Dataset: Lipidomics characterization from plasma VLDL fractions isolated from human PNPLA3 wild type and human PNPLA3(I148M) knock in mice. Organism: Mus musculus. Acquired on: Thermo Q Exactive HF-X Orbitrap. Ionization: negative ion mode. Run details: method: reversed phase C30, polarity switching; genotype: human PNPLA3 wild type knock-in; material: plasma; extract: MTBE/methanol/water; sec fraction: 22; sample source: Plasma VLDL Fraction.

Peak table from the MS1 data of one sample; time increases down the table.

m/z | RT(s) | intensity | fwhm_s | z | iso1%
248.9280 | 1123 | 6.0e4 | 4 | - | -
235.9192 | 1123 | 5.3e4 | 4 | - | -
736.5869 | 1124 | 6.2e4 | 10 | - | -
208.0726 | 1125 | 9.4e4 | 23 | - | -
455.4115 | 1127 | 9.4e4 | 13 | - | -
468.4514 | 1127 | 8.4e4 | 9 | - | -
375.1640 | 1127 | 7.7e4 | 10 | - | -
497.4588 | 1127 | 6.3e4 | 11 | - | -
756.9457 | 1128 | 1.3e5 | 61 | - | -
484.9550 | 1128 | 1.0e5 | 42 | - | -
482.9577 | 1128 | 6.6e4 | 11 | - | -
232.9319 | 1129 | 1.2e5 | 124 | - | -
230.0976 | 1130 | 9.4e4 | 15 | - | -
552.5450 | 1130 | 8.7e4 | 13 | - | -
920.9519 | 1130 | 7.2e4 | 31 | - | -
550.9454 | 1131 | 7.3e4 | 7 | - | -
596.5716 | 1131 | 7.1e4 | 5 | - | -
656.8867 | 1131 | 6.1e4 | 6 | - | -
590.8979 | 1131 | 5.2e4 | 8 | - | -
216.1180 | 1131 | 1.1e5 | 56 | - | -
264.9345 | 1131 | 8.7e4 | 17 | - | -
624.8592 | 1131 | 8.5e4 | 19 | - | -
582.8816 | 1131 | 6.1e4 | 5 | - | -
346.9977 | 1131 | 5.4e4 | 5 | - | -
496.4828 | 1132 | 1.3e5 | 40 | - | -
286.1162 | 1132 | 8.2e4 | 11 | - | -
439.8892 | 1133 | 7.9e4 | 12 | - | -
248.9374 | 1134 | 1.5e5 | 14 | - | -
287.0697 | 1134 | 1.0e5 | 4 | - | -
385.9394 | 1134 | 9.9e4 | 11 | - | -
231.0486 | 1134 | 8.3e4 | 36 | - | -
482.9577 | 1134 | 7.8e4 | 19 | - | -
249.1202 | 1135 | 8.7e4 | 11 | - | -
235.9195 | 1135 | 6.5e4 | 10 | - | -
482.4664 | 1136 | 9.2e4 | 13 | - | -
538.5296 | 1136 | 9.0e4 | 11 | - | -
247.7947 | 1136 | 8.5e4 | 7 | - | -
374.9069 | 1136 | 5.9e4 | 18 | - | -
719.5870 | 1137 | 9.9e4 | 22 | - | -
285.9675 | 1137 | 9.8e4 | 7 | - | -
